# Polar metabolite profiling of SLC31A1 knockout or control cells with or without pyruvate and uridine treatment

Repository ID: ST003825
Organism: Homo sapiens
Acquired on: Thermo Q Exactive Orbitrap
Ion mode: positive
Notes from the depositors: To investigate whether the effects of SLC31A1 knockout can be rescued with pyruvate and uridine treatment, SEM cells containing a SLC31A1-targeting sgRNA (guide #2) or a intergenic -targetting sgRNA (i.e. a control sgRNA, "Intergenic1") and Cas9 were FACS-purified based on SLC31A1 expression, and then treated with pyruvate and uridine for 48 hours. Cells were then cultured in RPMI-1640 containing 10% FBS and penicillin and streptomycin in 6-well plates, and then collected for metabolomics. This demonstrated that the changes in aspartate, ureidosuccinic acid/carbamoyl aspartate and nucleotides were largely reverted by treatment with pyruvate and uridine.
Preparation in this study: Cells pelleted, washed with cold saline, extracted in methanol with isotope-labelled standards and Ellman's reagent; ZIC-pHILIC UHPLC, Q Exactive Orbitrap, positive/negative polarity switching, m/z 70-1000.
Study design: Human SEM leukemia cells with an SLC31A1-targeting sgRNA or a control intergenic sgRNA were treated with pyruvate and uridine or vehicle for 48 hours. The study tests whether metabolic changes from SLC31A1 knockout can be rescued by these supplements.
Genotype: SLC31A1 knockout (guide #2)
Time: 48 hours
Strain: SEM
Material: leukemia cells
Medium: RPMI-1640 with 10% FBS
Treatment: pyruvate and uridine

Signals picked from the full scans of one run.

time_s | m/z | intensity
848 | 138.105 | 1.2e5
848 | 167.104 | 1.2e5
848 | 175.131 | 9.0e4
848 | 250.988 | 7.7e4
848 | 218.186 | 7.7e4
848 | 779.695 | 4.8e4
848 | 119.090 | 3.5e4
848 | 228.232 | 3.1e4
850 | 83.060 | 4.3e5
850 | 207.109 | 1.5e5
850 | 185.165 | 4.0e4
850 | 237.081 | 3.7e4
850 | 179.064 | 3.4e4
850 | 185.194 | 3.2e4
850 | 277.200 | 3.1e4
850 | 126.128 | 2.9e4
851 | 828.252 | 7.4e4
851 | 187.131 | 5.7e4
851 | 75.075 | 5.5e4
851 | 213.075 | 4.5e4
851 | 208.154 | 4.3e4
851 | 159.096 | 4.2e4
851 | 143.082 | 4.2e4
851 | 227.183 | 4.0e4
851 | 294.227 | 3.5e4
851 | 175.136 | 3.1e4
853 | 152.047 | 1.8e5
853 | 710.073 | 8.0e4
853 | 779.603 | 6.3e4
853 | 175.142 | 6.0e4
853 | 177.119 | 4.2e4
853 | 156.150 | 3.1e4
854 | 113.107 | 3.3e5
854 | 198.149 | 3.8e4
854 | 214.180 | 3.5e4
854 | 290.269 | 3.2e4
854 | 142.123 | 3.0e4
856 | 229.199 | 4.7e4
856 | 828.420 | 3.0e4
857 | 521.063 | 9.0e4
857 | 207.124 | 3.3e4
857 | 237.170 | 3.0e4
861 | 248.124 | 6.2e4
861 | 714.890 | 5.0e4
861 | 171.186 | 3.3e4
862 | 111.092 | 3.4e5
867 | 88.076 | 3.6e5
867 | 526.104 | 8.7e4
867 | 212.212 | 7.5e4
868 | 210.197 | 5.6e4
868 | 419.061 | 4.6e4
868 | 170.118 | 4.2e4
868 | 229.129 | 3.1e4
870 | 531.059 | 5.0e4
870 | 828.084 | 3.3e4
871 | 184.181 | 1.8e5
871 | 189.135 | 1.3e5
873 | 709.786 | 4.5e4
873 | 371.314 | 3.3e4
881 | 456.937 | 9.9e4
882 | 284.196 | 4.0e4
887 | 257.933 | 8.5e4
889 | 190.119 | 8.9e4
892 | 129.066 | 8.4e4
901 | 221.113 | 7.9e4
901 | 505.063 | 6.0e4
903 | 710.216 | 3.4e4
909 | 498.109 | 6.5e4
910 | 798.993 | 3.7e4
918 | 172.133 | 1.2e5
920 | 200.165 | 3.0e4
924 | 119.082 | 3.5e4
932 | 241.155 | 4.8e4
946 | 168.123 | 3.0e4
948 | 180.044 | 9.9e4
954 | 206.114 | 1.4e5
957 | 236.124 | 8.2e4
958 | 552.101 | 4.5e4
960 | 234.077 | 5.5e4
960 | 266.134 | 3.7e4
962 | 126.066 | 3.1e4
965 | 122.006 | 4.6e4
969 | 102.055 | 2.6e5
969 | 144.077 | 4.3e4
971 | 162.087 | 1.1e5
972 | 146.092 | 2.1e5
976 | 334.960 | 3.2e4
982 | 274.994 | 7.9e4
982 | 353.954 | 3.1e4
985 | 352.970 | 3.4e4
991 | 346.981 | 4.3e4
993 | 139.018 | 8.0e4
993 | 256.984 | 3.5e4
994 | 382.876 | 3.0e4
996 | 280.983 | 5.0e4
996 | 304.899 | 3.4e4
997 | 182.077 | 1.4e5
1000 | 163.071 | 1.3e5
1004 | 158.165 | 1.6e5
1004 | 440.942 | 4.2e4
1007 | 311.944 | 3.3e4
1008 | 400.886 | 5.1e4
1008 | 293.004 | 4.7e4
1010 | 141.051 | 4.5e4
1016 | 165.106 | 1.2e5
1016 | 163.033 | 3.8e4
1018 | 102.055 | 2.6e5
1018 | 143.040 | 1.8e5
1021 | 322.909 | 6.3e4
1022 | 393.946 | 8.1e4
1025 | 137.050 | 4.1e4
1027 | 378.899 | 5.8e4
1028 | 375.936 | 8.8e4
1030 | 709.929 | 3.5e4
1032 | 351.936 | 1.1e5
1032 | 119.040 | 4.7e4
1033 | 135.076 | 9.8e4
1033 | 418.892 | 4.3e4
1033 | 165.094 | 3.9e4
1033 | 220.925 | 3.4e4
1035 | 278.903 | 3.8e4
1035 | 269.061 | 3.2e4
1035 | 375.902 | 3.1e4
1036 | 452.880 | 7.6e4
1036 | 198.001 | 5.2e4
1036 | 165.081 | 4.6e4
1038 | 161.050 | 1.6e5
1038 | 315.970 | 8.2e4
1038 | 221.017 | 7.1e4
1038 | 166.084 | 4.5e4
1038 | 165.080 | 4.3e4
1038 | 120.972 | 3.8e4
1039 | 374.902 | 2.0e5
1039 | 142.948 | 7.0e4
1039 | 438.840 | 6.3e4
1039 | 239.027 | 4.6e4
1041 | 197.017 | 1.0e5
1041 | 273.960 | 5.9e4
1041 | 344.891 | 3.4e4
1041 | 165.093 | 3.1e4
1042 | 297.959 | 8.8e4
1042 | 244.933 | 4.4e4
1042 | 140.959 | 3.7e4
1044 | 72.081 | 2.1e5
1044 | 378.873 | 5.0e4
1046 | 144.927 | 3.8e5
1046 | 296.925 | 1.3e5
1046 | 179.061 | 6.0e4
1046 | 422.866 | 5.2e4
1046 | 266.915 | 5.1e4
1046 | 163.133 | 4.6e4
1046 | 237.993 | 3.3e4
1046 | 219.983 | 3.2e4
1046 | 300.884 | 3.2e4
1047 | 186.944 | 1.8e5
1047 | 226.937 | 1.3e5
1047 | 164.930 | 9.3e4
1047 | 218.949 | 7.6e4
1047 | 362.897 | 6.1e4
1047 | 184.920 | 5.2e4
1047 | 202.934 | 4.6e4
1047 | 400.855 | 4.6e4
1047 | 300.897 | 3.8e4
1047 | 268.893 | 3.0e4
1049 | 292.908 | 1.2e5
1049 | 398.871 | 6.8e4
1049 | 396.847 | 5.3e4
1049 | 322.878 | 3.6e4
1049 | 374.856 | 3.5e4
1050 | 464.843 | 7.6e4
1050 | 570.808 | 5.0e4
1052 | 188.092 | 4.9e4
1056 | 327.007 | 8.2e4
1056 | 84.963 | 7.7e4
1058 | 877.741 | 4.5e4
1058 | 250.177 | 3.8e4
1059 | 180.964 | 2.5e5
1059 | 157.134 | 8.2e4
1061 | 140.972 | 2.7e5
1061 | 312.907 | 7.0e4
1062 | 484.895 | 1.7e5
1062 | 86.060 | 9.7e4
1062 | 112.112 | 6.8e4
1064 | 398.839 | 1.8e5
1064 | 235.016 | 1.5e5
1065 | 292.876 | 3.0e5
1065 | 111.055 | 2.4e5
1065 | 168.953 | 2.3e5
1065 | 332.868 | 1.7e5
1065 | 79.646 | 1.2e5
1065 | 226.905 | 1.1e5
1065 | 168.887 | 1.1e5
1065 | 98.309 | 9.7e4
1067 | 84.963 | 4.0e5
1067 | 128.964 | 3.5e5
1067 | 466.840 | 3.1e5
1067 | 823.290 | 2.6e5
1067 | 634.846 | 2.0e5
1067 | 510.850 | 2.0e5
1067 | 835.752 | 1.6e5
1067 | 70.753 | 1.4e5
1067 | 88.977 | 9.9e4
1067 | 378.878 | 9.4e4
1068 | 274.922 | 4.4e5
1068 | 356.912 | 4.4e5
1068 | 581.836 | 4.3e5
1068 | 426.866 | 3.5e5
1068 | 297.920 | 3.5e5
1068 | 340.898 | 3.2e5
1068 | 572.849 | 2.9e5
1068 | 939.744 | 2.4e5
1068 | 770.305 | 2.2e5
1068 | 235.011 | 2.2e5
1068 | 275.029 | 2.1e5
1068 | 781.297 | 2.0e5
1068 | 697.316 | 2.0e5
1068 | 413.265 | 1.9e5
1068 | 938.776 | 1.7e5
1068 | 421.900 | 1.4e5
1068 | 887.260 | 1.3e5
1068 | 91.420 | 9.3e4
1070 | 625.783 | 4.5e5
1070 | 813.770 | 4.3e5
1070 | 886.759 | 4.3e5
1070 | 541.820 | 4.0e5
1070 | 113.107 | 3.9e5
1070 | 601.846 | 3.8e5
1070 | 645.807 | 3.7e5
1070 | 865.279 | 3.7e5
1070 | 667.790 | 3.7e5
1070 | 848.712 | 3.3e5
1070 | 870.694 | 3.2e5
1070 | 594.803 | 3.1e5
1070 | 970.740 | 2.9e5
1070 | 519.838 | 2.8e5
1070 | 462.877 | 2.5e5
1070 | 572.804 | 2.5e5
1070 | 315.936 | 2.4e5
1070 | 298.921 | 2.2e5
1070 | 249.965 | 2.2e5
1070 | 528.851 | 2.0e5
1070 | 762.758 | 2.0e5
1070 | 972.714 | 1.9e5
1070 | 918.265 | 1.7e5
1070 | 75.200 | 1.6e5
1070 | 941.713 | 1.4e5
1070 | 422.870 | 1.2e5
1070 | 72.757 | 1.2e5
1071 | 499.827 | 4.4e5
1071 | 910.717 | 3.8e5
1071 | 678.764 | 2.7e5
1071 | 793.760 | 2.6e5
1071 | 751.766 | 2.6e5
1071 | 976.659 | 2.6e5
1071 | 72.758 | 2.4e5
1071 | 302.904 | 2.3e5
1071 | 550.870 | 2.2e5
1071 | 213.110 | 2.0e5
1071 | 789.814 | 1.9e5
1071 | 539.848 | 1.6e5
1071 | 73.196 | 1.5e5
1071 | 677.305 | 1.5e5
1071 | 82.089 | 1.3e5
1071 | 77.204 | 8.8e4
1071 | 73.195 | 8.3e4
1073 | 422.884 | 4.0e5
1073 | 729.788 | 3.8e5
1073 | 550.839 | 3.4e5
1073 | 801.308 | 2.9e5
1073 | 843.294 | 2.8e5
1073 | 686.324 | 2.6e5
1073 | 711.751 | 2.5e5
1073 | 79.646 | 2.3e5
1073 | 70.315 | 2.2e5
1073 | 896.280 | 2.2e5
1073 | 750.295 | 2.1e5
1073 | 747.825 | 2.0e5
1073 | 994.699 | 1.7e5
1073 | 77.643 | 1.5e5
1073 | 666.317 | 1.4e5
1073 | 88.978 | 1.4e5
1073 | 130.049 | 1.2e5
1073 | 75.199 | 9.5e4
1074 | 855.757 | 4.2e5
1074 | 603.818 | 4.1e5
1074 | 740.780 | 4.0e5
1074 | 128.940 | 3.4e5
1074 | 897.750 | 3.3e5
1074 | 739.309 | 2.7e5
1074 | 907.272 | 2.7e5
1074 | 981.732 | 2.2e5
1074 | 888.733 | 2.1e5
1074 | 408.868 | 2.0e5
1074 | 689.768 | 1.3e5
1074 | 248.931 | 1.3e5
1074 | 100.752 | 1.1e5
1074 | 77.642 | 6.8e4
1075 | 771.776 | 3.7e5
1075 | 656.799 | 3.4e5
1075 | 709.778 | 3.2e5
1075 | 128.966 | 3.2e5
1075 | 854.286 | 3.0e5
1075 | 593.805 | 2.5e5
1075 | 889.739 | 2.3e5
1075 | 317.915 | 2.1e5
1075 | 380.848 | 2.1e5
1075 | 168.939 | 2.1e5
1075 | 938.275 | 1.9e5
1075 | 484.894 | 1.7e5
1075 | 765.733 | 1.7e5
1075 | 908.740 | 1.4e5
1075 | 717.327 | 1.4e5
1075 | 169.004 | 1.2e5
1075 | 341.049 | 1.2e5
1075 | 85.219 | 1.0e5
1075 | 80.085 | 9.1e4
1077 | 823.791 | 4.2e5
1077 | 398.883 | 4.1e5
1077 | 128.969 | 2.8e5
1077 | 561.826 | 2.8e5
1077 | 466.886 | 2.3e5
1077 | 980.262 | 2.1e5
1077 | 949.259 | 2.0e5
1077 | 611.863 | 2.0e5
1077 | 835.753 | 1.8e5
1077 | 708.307 | 1.5e5
1077 | 98.309 | 1.3e5
1078 | 106.971 | 4.6e5
1078 | 583.809 | 2.9e5
1078 | 885.790 | 2.9e5
1078 | 526.831 | 2.8e5
1078 | 129.138 | 2.8e5
1078 | 104.992 | 2.5e5
1078 | 824.761 | 2.3e5
1078 | 528.887 | 2.2e5
1078 | 728.317 | 2.1e5
1078 | 203.223 | 1.9e5
1078 | 792.288 | 1.9e5
1078 | 812.300 | 1.8e5
1078 | 115.123 | 1.7e5
1078 | 638.793 | 1.6e5
1078 | 168.888 | 1.1e5
1080 | 102.055 | 4.2e5
1080 | 170.950 | 3.9e5
1080 | 549.870 | 3.9e5
1080 | 235.014 | 2.5e5
1080 | 123.055 | 1.9e5
1080 | 275.032 | 1.8e5
1080 | 217.105 | 1.5e5
1081 | 234.902 | 2.6e5
1081 | 89.107 | 1.9e5
1081 | 128.931 | 1.0e5
1081 | 919.736 | 9.1e4
1083 | 128.971 | 1.9e5
1083 | 234.820 | 1.7e5
1083 | 292.908 | 1.3e5
1084 | 286.928 | 1.7e5
1084 | 128.143 | 1.2e5
1086 | 128.974 | 1.3e5
1086 | 170.096 | 1.3e5
1086 | 100.112 | 1.0e5
1087 | 171.138 | 1.0e5
1087 | 226.905 | 9.4e4
1087 | 382.903 | 8.7e4
1087 | 773.750 | 7.6e4
1087 | 90.091 | 6.4e4
1089 | 128.968 | 1.7e5
1089 | 776.759 | 1.1e5
1089 | 122.096 | 7.5e4
1090 | 810.768 | 9.3e4
1090 | 206.943 | 7.8e4
1090 | 794.797 | 7.1e4
1092 | 648.817 | 4.2e5
1092 | 608.802 | 3.8e5
1092 | 692.779 | 3.5e5
1092 | 630.780 | 3.2e5
1092 | 732.799 | 3.2e5
1092 | 546.803 | 3.0e5
1092 | 714.762 | 2.8e5
1092 | 608.776 | 2.7e5
1092 | 652.763 | 2.3e5
1092 | 754.776 | 2.2e5
1092 | 674.741 | 2.1e5
1092 | 922.747 | 2.0e5
1092 | 984.744 | 1.7e5
1092 | 626.835 | 1.6e5
1092 | 900.763 | 1.5e5
1092 | 820.726 | 1.1e5
1092 | 780.705 | 1.0e5
1092 | 199.181 | 8.2e4
1092 | 860.740 | 7.4e4
1092 | 651.821 | 7.4e4
1092 | 154.044 | 5.8e4
1092 | 452.320 | 5.5e4
1092 | 90.055 | 5.3e4
1092 | 966.706 | 5.1e4
1092 | 610.773 | 5.0e4
1093 | 524.820 | 4.5e5
1093 | 586.819 | 4.2e5
1093 | 564.836 | 3.9e5
